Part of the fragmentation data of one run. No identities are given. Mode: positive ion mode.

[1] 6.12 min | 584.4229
tall, >30%: 581.366 89.065 582.371 159.105 169.051 272.212 385.227 523.286 226.942 239.154 437.331 435.320 563.376 402.268

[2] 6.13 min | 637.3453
tall, >30%: 581.242 525.181 393.086 | medium, 5-30%: 337.024 469.122 606.402 413.056 582.231 338.032 377.231 163.012 147.118 563.866 129.075 151.017 226.942 513.374 120.098 133.093 526.190 444.290 157.069 227.048 614.370 185.136 343.043 473.453 205.019

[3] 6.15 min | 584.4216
tall, >30%: 581.360 239.153 582.374 435.309 144.080 133.089 166.103 240.175 219.136 439.239 567.382 267.207 320.966 282.187 286.182 | medium, 5-30%: 198.096 121.099 237.152 313.112 422.148 437.304 384.202 385.225 424.220 563.381

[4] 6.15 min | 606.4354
tall, >30%: 603.406 285.204 405.178 144.080 604.455 221.150 385.259 175.102 353.283 85.104 371.164 407.208 265.958 333.197 382.050 325.274 409.243 445.204 562.867 265.179 427.205

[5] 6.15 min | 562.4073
tall, >30%: 89.065 536.093 377.726 243.948 226.961 541.330 199.173 314.230 181.168 286.195 559.907 225.264 390.179

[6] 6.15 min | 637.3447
tall, >30%: 581.243 337.026 525.183 393.092 582.242 | medium, 5-30%: 147.118 606.908 338.032 583.262 260.992 189.173 250.190 526.169 351.178 151.033 275.026 355.035 164.022 219.174 227.048 469.143 258.014 394.098 239.045 381.166 578.082

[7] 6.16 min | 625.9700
tall, >30%: 177.115 377.231 144.077 393.207 585.383 334.199 490.454 399.272 264.194 331.176 333.174 286.260 287.156 415.261 | medium, 5-30%: 378.219

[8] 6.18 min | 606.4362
tall, >30%: 166.086 133.085 570.377 177.115 428.299 89.065 436.238 449.193 502.327 507.286 313.067 348.174 540.351 399.297 175.068 545.088 221.150 478.430 574.969 | medium, 5-30%: 377.231 422.252 525.277 407.201 408.199 290.166 296.191 333.243 427.284

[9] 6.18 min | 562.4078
tall, >30%: 163.147 181.163 261.167 519.319 333.194 199.174 227.211 391.186 559.378 177.123 182.173 479.295 521.344

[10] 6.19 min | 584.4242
tall, >30%: 437.332 124.091 166.094 146.099 565.369 495.294 386.210 378.222 239.167 133.089 385.233 232.128 413.257 217.159 73.029 215.125 452.469 | medium, 5-30%: 314.089 535.340 527.302 569.297

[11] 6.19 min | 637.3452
tall, >30%: 581.242 337.026 393.086 | medium, 5-30%: 525.182 582.248 606.900 147.127 240.050 394.095 239.059 449.142 526.183 583.237 606.399 355.046 469.126 | short, <5%: 163.015 211.068 357.658 584.376 185.136 227.050 260.920 411.101 469.259

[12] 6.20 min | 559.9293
tall, >30%: 181.161 144.072 89.065 | medium, 5-30%: 163.153 558.399 85.098 115.077 199.170 549.293 463.258 474.285 285.182 146.061 296.202 95.083 171.143

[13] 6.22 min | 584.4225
tall, >30%: 239.166 385.231 144.080 437.330 523.432 515.355 314.219 386.229 314.061 | medium, 5-30%: 541.865 501.371 444.895 556.369 175.955 219.193 288.172 294.187 357.261 516.238 261.137 333.198 423.210 89.065 230.122 421.245 581.394 438.325 457.310

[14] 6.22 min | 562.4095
tall, >30%: 163.152 199.174 133.087 181.164 | medium, 5-30%: 95.089 144.088 153.130 177.110 419.311 93.074 166.095 544.033 102.068 83.093 402.258 125.095 288.043 372.160 471.347 85.104 221.160 331.165 139.118 435.227 141.089 281.310 350.951 89.059

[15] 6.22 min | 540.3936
tall, >30%: 80.060 211.087 497.553 537.384 305.155 177.115 133.089 265.159 260.159 399.298 287.167 401.211 497.255 537.902

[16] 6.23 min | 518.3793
tall, >30%: 437.238 250.766 515.363 199.093

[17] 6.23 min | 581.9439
tall, >30%: 385.222 437.328 239.168 181.159 89.062 438.330 529.355 317.232 | medium, 5-30%: 240.160 413.216 270.196 280.178 133.089 256.103 268.178 312.200 565.396 214.126 421.232 212.107

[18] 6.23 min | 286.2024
tall, >30%: 175.067 188.075 186.060 284.204 | medium, 5-30%: 159.073 147.072 116.060 119.094 135.119 201.077 202.091 174.058 214.089 272.201 200.075

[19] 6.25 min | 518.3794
tall, >30%: 474.815 177.116 143.019 417.227 478.322 305.168 180.081 243.950 175.956 286.251 301.223

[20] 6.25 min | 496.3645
tall, >30%: 177.125 405.835 371.142 494.569 394.044 353.142

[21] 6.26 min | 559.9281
tall, >30%: 163.152 209.194 333.199 336.208 144.081 89.066 121.107 | medium, 5-30%: 130.165 435.149 199.160 342.325 181.164 227.212 246.125 268.168 274.193 191.184

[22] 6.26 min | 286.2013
tall, >30%: 186.060 188.069 175.067 159.073 187.059 146.069 132.052 | medium, 5-30%: 245.186 201.085 273.213 147.065 182.062 183.091 189.074 242.191 244.179 284.194 274.215 240.141 272.770 284.334

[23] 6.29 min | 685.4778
tall, >30%: 222.176 259.102 407.197 202.118 382.301 503.287 553.322

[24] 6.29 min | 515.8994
tall, >30%: 115.026 257.253 474.801 151.159 177.112 166.087 175.094 144.081 244.168 514.359 260.170 299.019 169.198 443.298 413.278 435.229 463.205 333.199 143.019 299.228 387.165 215.201

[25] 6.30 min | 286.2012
tall, >30%: 186.062 175.068 | medium, 5-30%: 188.077 272.202 144.050 146.065 143.072 284.334 160.080 187.067 198.097 258.179 145.062 189.086 200.085 208.190 214.090 273.207 127.063 156.085 184.076 159.069 202.091 216.128

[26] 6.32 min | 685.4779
tall, >30%: 397.264 433.263 551.285 682.239 683.422 229.060 552.318

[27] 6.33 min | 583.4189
tall, >30%: 437.320 385.224 239.165 | medium, 5-30%: 357.177 187.058 286.184 302.224 172.071 235.140 271.193 164.129 414.263 301.213 413.252 439.334 581.394 167.074 438.325 298.219 514.402 268.200 240.177 257.186 383.423 387.227 81.078 240.922 358.202

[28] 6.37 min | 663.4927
tall, >30%: 495.271 551.334 607.391 439.203 383.140 | medium, 5-30%: 496.266 552.331 440.201 608.426 553.321 251.039 301.216 327.096 328.087 307.108 364.174 492.067 555.197 384.160 | short, <5%: 105.078 441.206 497.260 603.501 401.224 661.382 313.271 439.020

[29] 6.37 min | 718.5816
tall, >30%: 577.523 | medium, 5-30%: 578.531 79.059 200.075 83.088 265.250 135.127 282.284 293.248 309.301 339.276 257.115 96.092 468.460 283.292 308.301 93.074 263.232 285.259 313.278 328.237 191.187 405.243 | short, <5%: 577.322

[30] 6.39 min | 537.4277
tall, >30%: 265.255 496.304 257.253 497.302 247.246 111.122 163.143 317.244 107.087 202.091 | medium, 5-30%: 99.122 283.281 89.066 149.120 83.088 420.227 221.218 222.091 143.027 222.224 275.265 327.228 135.113 211.078 495.254 258.169 282.145 498.322

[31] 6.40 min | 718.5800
tall, >30%: 577.521 578.530 | medium, 5-30%: 265.254 239.243 247.251 339.300 575.495 316.121 576.586 360.317 135.120 177.167 334.025 397.276 564.504 628.370 328.214 282.291 309.301 340.299 579.518 | short, <5%: 121.106 153.124 308.293 351.251 460.397 480.317 163.151

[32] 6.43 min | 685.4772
tall, >30%: 496.276 677.785 355.325 610.475 682.190 676.972 682.480

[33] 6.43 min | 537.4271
tall, >30%: 496.322 247.236 149.136 369.204 265.253 171.136 257.256 241.219 117.093 370.197 177.167 191.187 306.137 497.299

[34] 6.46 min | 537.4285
tall, >30%: 496.296 | medium, 5-30%: 497.300 163.154 457.378 125.102 464.439 213.157 276.159 498.293 514.313

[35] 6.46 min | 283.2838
tall, >30%: 226.099 | medium, 5-30%: 186.060 188.073 183.082 266.122 98.108 105.052 67.056 93.074 85.104 111.094 95.086 135.082 163.150 120.098 97.105 227.099 185.926 154.075 133.082 181.082 | short, <5%: 123.121 145.069 170.094

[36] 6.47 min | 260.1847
tall, >30%: 175.066 146.064 258.148 147.064 | medium, 5-30%: 169.887 186.057 230.122 258.219 242.180 214.126 159.082

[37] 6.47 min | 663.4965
tall, >30%: 661.488 551.331 495.268 439.206 383.142 | medium, 5-30%: 607.390 289.006 552.336 496.273 440.197 384.154 333.991 554.386 663.502 551.852 327.089 307.118 381.328 441.205 119.094 251.038 553.316 609.450 147.118 309.850 307.012 173.142 202.109

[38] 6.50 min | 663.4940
tall, >30%: 661.487 551.329 495.271 439.200 552.341 | medium, 5-30%: 608.407 607.396 383.154 578.337 440.201 327.078 333.989 496.268 381.308 408.289 579.303 363.407 140.114 250.836 411.154 497.240 251.058 307.118 308.292 | short, <5%: 307.006 363.162 497.794 552.765

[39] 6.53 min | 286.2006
tall, >30%: 186.065 188.073 175.062 147.072 176.057 254.881 202.082 187.063 284.308 214.084 172.071 228.125 184.080 189.086 | medium, 5-30%: 174.062 146.069 200.075 185.084 284.194 159.065 230.113

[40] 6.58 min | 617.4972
tall, >30%: 578.327 577.338 286.175 409.145 272.234 613.646 580.350 269.046 411.156 579.327

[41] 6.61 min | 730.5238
tall, >30%: 686.445 685.437 | medium, 5-30%: 687.444 232.129 | short, <5%: 197.971 509.671 166.112 577.512 688.435 282.274 283.185 175.086 687.051 472.332

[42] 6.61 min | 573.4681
tall, >30%: 175.069 554.373 286.192 244.179 304.178 270.187 328.318 339.254

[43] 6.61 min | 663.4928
tall, >30%: 495.272 551.330 439.205 | medium, 5-30%: 383.142 552.332 607.399 496.270 661.488 501.958 608.397 384.148 327.077 308.092 381.305 344.664 | short, <5%: 328.099 307.142 506.252 441.223

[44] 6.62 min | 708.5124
tall, >30%: 495.275 439.214 607.377 705.495 376.825 166.095 291.897 551.495 443.298 133.093 566.354 179.098 381.292 221.153 609.421 683.356 590.452 706.514 225.228 523.245 573.399 | medium, 5-30%: 551.338

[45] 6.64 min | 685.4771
tall, >30%: 553.338 117.093 333.194 352.231 670.765 465.306 649.703 611.136 421.220 664.129 144.073 218.948 667.500 328.214 552.332 387.151 497.275 635.258 425.371 607.391 301.083 341.346 309.207 544.406 595.355 609.397 629.488 | medium, 5-30%: 683.953

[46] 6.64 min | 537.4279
tall, >30%: 369.211 288.205 524.907 258.148 293.030 310.187 91.001 286.196 513.346 245.185 535.327 534.840 520.404

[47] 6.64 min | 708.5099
tall, >30%: 603.360 376.329 429.687 333.189 375.254 147.118 166.095 376.824 664.424 653.168 686.424 345.177 439.213 311.322 419.249 537.366 551.346 645.469 495.279 383.136 378.211 161.121 221.142 177.116 287.167 529.429

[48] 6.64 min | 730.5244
tall, >30%: 686.441 687.442 | medium, 5-30%: 685.440 166.095 705.205 494.998 | short, <5%: 380.421 688.447 378.211 283.181 664.934 353.224 377.208 333.198 177.099 515.370 656.577 471.320 414.276 592.512 687.049

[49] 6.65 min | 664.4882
tall, >30%: 495.264 439.201 551.331 496.274 607.391 440.217 552.330 383.144 | medium, 5-30%: 327.083 608.400 177.114 307.114 188.106 164.105 385.151 497.272 363.165 482.246 484.152 347.153 371.165 251.049 469.343 144.080 221.009 443.364 301.227 385.244

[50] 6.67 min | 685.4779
tall, >30%: 166.095 620.213 221.122 354.303 642.427 144.072 188.109 333.186 153.163 527.392 173.092 177.112 261.136 413.277 469.384 667.285 595.338 288.205 307.152 609.394 657.344 | medium, 5-30%: 122.055 377.225 383.148 507.269 383.285 496.254 552.346

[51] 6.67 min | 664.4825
tall, >30%: 495.264 551.321 439.202 496.271 383.146 552.330 | medium, 5-30%: 607.400 608.413 440.216 177.113 327.077 609.388 251.048 254.169 124.084 441.192 497.274 375.204 599.092 146.099 328.075 384.162 166.093 557.406 334.187 385.143 479.241 286.195

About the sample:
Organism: Pseudomonas aeruginosa
Mass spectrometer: microTOF LC
Genotype: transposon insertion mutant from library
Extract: ethyl acetate/methanol
Strain: PA14
Title: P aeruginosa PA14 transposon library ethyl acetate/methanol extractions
